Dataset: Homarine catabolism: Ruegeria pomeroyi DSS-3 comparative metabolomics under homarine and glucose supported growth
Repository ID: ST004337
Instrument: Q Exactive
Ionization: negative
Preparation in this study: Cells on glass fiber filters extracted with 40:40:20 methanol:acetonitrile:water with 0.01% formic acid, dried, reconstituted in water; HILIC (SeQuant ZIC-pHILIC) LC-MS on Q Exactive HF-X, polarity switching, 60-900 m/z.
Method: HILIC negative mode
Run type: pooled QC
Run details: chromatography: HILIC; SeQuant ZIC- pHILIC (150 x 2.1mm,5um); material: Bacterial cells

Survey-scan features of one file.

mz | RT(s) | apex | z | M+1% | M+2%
122.035 | 436 | 3.0e5 | - | - | -
171.067 | 436 | 2.9e5 | - | - | -
61.995 | 439 | 2.6e6 | - | - | -
61.995 | 442 | 2.5e6 | - | - | -
61.987 | 445 | 2.0e6 | - | - | -
98.948 | 446 | 3.8e5 | - | - | -
61.987 | 450 | 1.9e6 | - | - | -
128.034 | 452 | 8.6e5 | 1 | 6 | -
126.997 | 455 | 9.4e5 | - | - | -
109.039 | 461 | 6.7e5 | - | - | -
83.024 | 464 | 9.5e5 | - | - | -
95.979 | 467 | 3.4e5 | - | - | -
116.927 | 474 | 3.2e5 | - | - | -
107.035 | 478 | 6.3e5 | - | - | -
132.056 | 480 | 8.7e5 | - | - | -
120.056 | 480 | 3.8e5 | - | - | -
130.040 | 480 | 3.2e5 | - | - | -
121.051 | 480 | 3.1e5 | - | - | -
172.957 | 484 | 1.7e6 | - | - | -
75.007 | 484 | 8.2e5 | - | - | -
61.995 | 486 | 3.2e6 | - | - | -
61.987 | 486 | 1.7e6 | - | - | -
154.946 | 486 | 6.3e5 | - | - | -
61.995 | 493 | 3.3e6 | - | - | -
75.007 | 496 | 9.4e5 | - | - | -
62.996 | 497 | 3.6e6 | - | - | -
145.051 | 497 | 6.6e5 | - | - | -
118.040 | 497 | 2.9e5 | - | - | -
184.822 | 497 | 2.8e5 | - | - | -
61.995 | 498 | 4.3e6 | - | - | -
61.001 | 498 | 2.9e5 | - | - | -
180.826 | 499 | 3.3e5 | - | - | -
178.843 | 500 | 2.9e5 | - | - | -
142.916 | 501 | 1.9e6 | - | - | -
140.918 | 501 | 1.7e6 | - | - | -
356.875 | 502 | 5.7e5 | 1 | 7 | 97
305.679 | 502 | 3.1e5 | - | - | -
80.916 | 503 | 1.4e7 | - | - | -
78.918 | 503 | 1.2e7 | - | - | -
303.681 | 503 | 5.9e5 | - | - | -
107.035 | 504 | 1.4e6 | - | - | -
83.024 | 504 | 1.2e6 | - | - | -
109.039 | 504 | 9.5e5 | 1 | 7 | -
132.056 | 504 | 8.1e5 | - | - | -
65.013 | 504 | 4.3e5 | - | - | -
92.024 | 504 | 4.0e5 | - | - | -
82.029 | 504 | 3.9e5 | - | - | -
82.040 | 504 | 3.6e5 | - | - | -
68.013 | 504 | 3.2e5 | - | - | -
136.051 | 504 | 3.1e5 | - | - | -
148.051 | 504 | 3.0e5 | - | - | -
254.882 | 506 | 8.3e5 | - | - | -
182.824 | 506 | 5.7e5 | - | - | -
218.896 | 506 | 4.7e5 | - | - | -
252.884 | 507 | 7.5e5 | - | - | -
301.683 | 509 | 4.5e5 | - | - | -
61.995 | 513 | 3.5e6 | - | - | -
61.995 | 519 | 3.2e6 | - | - | -
131.035 | 519 | 2.9e5 | - | - | -
171.067 | 520 | 3.0e5 | - | - | -
153.039 | 525 | 8.1e5 | 1 | 4 | -
172.957 | 529 | 1.9e6 | - | - | -
75.007 | 529 | 7.5e5 | - | - | -
80.964 | 529 | 4.2e5 | - | - | -
154.946 | 531 | 7.0e5 | - | - | -
61.987 | 535 | 1.6e6 | - | - | -
76.969 | 535 | 8.4e5 | - | - | -
61.995 | 543 | 3.1e6 | - | - | -
132.056 | 548 | 7.5e5 | - | - | -
130.888 | 550 | 4.8e5 | - | - | -
167.836 | 550 | 3.6e5 | - | - | -
83.024 | 551 | 8.1e5 | - | - | -
75.007 | 552 | 7.1e5 | - | - | -
169.833 | 553 | 4.6e5 | - | - | -
61.995 | 554 | 2.7e6 | - | - | -
61.987 | 555 | 1.2e6 | - | - | -
155.910 | 556 | 7.2e5 | - | - | -
157.907 | 556 | 5.7e5 | - | - | -
208.934 | 557 | 2.4e6 | - | - | -
210.931 | 558 | 9.6e5 | - | - | -
94.924 | 558 | 5.0e5 | - | - | -
134.894 | 559 | 5.9e5 | - | - | -
76.969 | 560 | 4.8e5 | - | - | -
286.912 | 562 | 3.9e5 | - | - | -
128.998 | 562 | 3.0e5 | - | - | -
61.987 | 563 | 1.8e6 | - | - | -
312.908 | 565 | 3.6e5 | 1 | 28 | -
330.919 | 569 | 5.4e5 | 1 | 31 | -
61.987 | 572 | 1.9e6 | - | - | -
96.969 | 575 | 4.7e6 | 1 | 1 | -
61.987 | 575 | 2.4e6 | - | - | -
94.924 | 575 | 7.1e5 | - | - | -
246.057 | 575 | 3.0e5 | - | - | -
112.984 | 576 | 4.2e5 | - | - | -
92.927 | 578 | 9.9e5 | - | - | -
117.018 | 579 | 7.8e5 | 1 | 5 | -
141.066 | 579 | 5.5e5 | 1 | 7 | -
72.942 | 579 | 3.0e5 | - | - | -
159.077 | 580 | 4.8e6 | 1 | 7 | -
70.945 | 580 | 3.7e5 | - | - | -
132.056 | 580 | 6.5e5 | - | - | -
61.987 | 586 | 2.2e6 | - | - | -
112.984 | 586 | 4.0e5 | - | - | -
98.966 | 587 | 2.0e6 | - | - | -
75.007 | 587 | 5.8e5 | - | - | -
128.891 | 588 | 1.7e6 | 1 | 14 | -
130.888 | 589 | 1.9e6 | 1 | 12 | 42
132.867 | 590 | 3.2e5 | - | - | -
167.020 | 591 | 1.4e6 | 1 | 5 | -
155.910 | 591 | 8.3e5 | - | - | -
157.907 | 591 | 6.4e5 | - | - | -
215.032 | 592 | 3.1e5 | - | - | -
80.964 | 595 | 4.2e5 | - | - | -
61.987 | 596 | 1.6e6 | - | - | -
166.053 | 596 | 6.4e5 | - | - | -
132.867 | 606 | 5.9e5 | - | - | -
74.993 | 606 | 5.5e5 | - | - | -
134.864 | 606 | 4.1e5 | - | - | -
90.970 | 606 | 3.7e5 | - | - | -
66.008 | 606 | 3.0e5 | - | - | -
107.035 | 607 | 1.2e6 | - | - | -
132.056 | 607 | 9.0e5 | 1 | 7 | -
80.964 | 607 | 3.7e5 | - | - | -
120.056 | 607 | 3.4e5 | - | - | -
121.051 | 607 | 3.1e5 | - | - | -
105.045 | 607 | 3.1e5 | - | - | -
131.035 | 607 | 3.0e5 | - | - | -
171.067 | 607 | 2.9e5 | - | - | -
160.061 | 608 | 3.3e5 | 1 | 6 | -
83.024 | 617 | 6.9e5 | - | - | -
81.045 | 618 | 6.6e5 | - | - | -
132.056 | 624 | 7.4e5 | - | - | -
80.964 | 629 | 4.3e5 | - | - | -
95.979 | 630 | 4.2e5 | - | - | -
83.024 | 631 | 8.5e5 | - | - | -
75.007 | 632 | 5.8e5 | - | - | -
128.031 | 637 | 7.6e5 | - | - | -
75.007 | 646 | 4.5e5 | - | - | -
83.024 | 647 | 6.8e5 | - | - | -
96.976 | 647 | 2.9e5 | - | - | -
80.964 | 650 | 4.6e5 | - | - | -
80.964 | 654 | 5.3e5 | - | - | -
107.035 | 654 | 5.3e5 | - | - | -
90.970 | 655 | 2.9e5 | - | - | -
107.035 | 656 | 9.7e5 | - | - | -
109.039 | 656 | 8.4e5 | - | - | -
83.024 | 656 | 8.1e5 | 1 | 4 | -
132.056 | 656 | 7.0e5 | - | - | -
82.029 | 656 | 3.2e5 | - | - | -
65.013 | 656 | 3.1e5 | - | - | -
136.051 | 656 | 2.8e5 | - | - | -
96.976 | 658 | 3.0e5 | - | - | -
145.051 | 673 | 2.9e5 | - | - | -
165.018 | 674 | 8.6e5 | 1 | 9 | -
142.050 | 674 | 3.5e5 | - | - | -
121.028 | 674 | 3.1e5 | - | - | -
167.043 | 681 | 2.9e5 | - | - | -
145.061 | 682 | 3.8e6 | 1 | 5 | -
107.035 | 683 | 1.1e6 | 1 | 5 | -
109.039 | 683 | 8.1e5 | - | - | -
127.050 | 683 | 3.5e5 | - | - | -
131.035 | 683 | 3.0e5 | - | - | -
351.041 | 685 | 8.2e5 | 1 | 12 | -
76.969 | 689 | 8.9e5 | - | - | -
172.957 | 690 | 2.5e6 | - | - | -
107.035 | 692 | 7.1e5 | - | - | -
154.946 | 693 | 8.9e5 | - | - | -
96.976 | 693 | 3.2e5 | - | - | -
94.979 | 694 | 8.4e6 | - | - | -
80.964 | 694 | 4.9e5 | - | - | -
95.979 | 694 | 4.8e5 | - | - | -
83.024 | 695 | 5.6e5 | - | - | -
74.993 | 696 | 5.7e5 | - | - | -
80.964 | 698 | 5.1e5 | - | - | -
188.056 | 702 | 3.1e5 | - | - | -
61.987 | 705 | 1.4e6 | - | - | -
83.024 | 707 | 8.5e5 | - | - | -
75.007 | 707 | 7.8e5 | - | - | -
65.013 | 707 | 3.4e5 | - | - | -
92.024 | 707 | 3.3e5 | - | - | -
136.051 | 707 | 3.0e5 | - | - | -
68.013 | 707 | 2.9e5 | - | - | -
320.011 | 708 | 4.7e5 | 1 | 13 | -
315.069 | 710 | 7.6e5 | - | - | -
61.001 | 710 | 4.0e5 | - | - | -
146.045 | 711 | 5.8e7 | 1 | 5 | 1
128.034 | 711 | 6.9e6 | 1 | 6 | -
102.055 | 711 | 6.2e6 | 1 | 6 | -
186.025 | 711 | 5.4e5 | - | - | -
500.202 | 712 | 1.5e6 | 1 | 10 | -
353.149 | 712 | 1.4e6 | - | - | -
315.081 | 712 | 1.1e6 | 1 | 11 | -
168.027 | 712 | 7.2e5 | - | - | -
65.013 | 712 | 3.1e5 | - | - | -
75.007 | 713 | 6.7e5 | - | - | -
107.035 | 713 | 6.1e5 | - | - | -
145.051 | 713 | 3.0e5 | - | - | -
293.099 | 714 | 3.2e5 | - | - | -
80.964 | 716 | 4.5e5 | - | - | -
343.995 | 720 | 4.6e5 | 1 | 14 | -
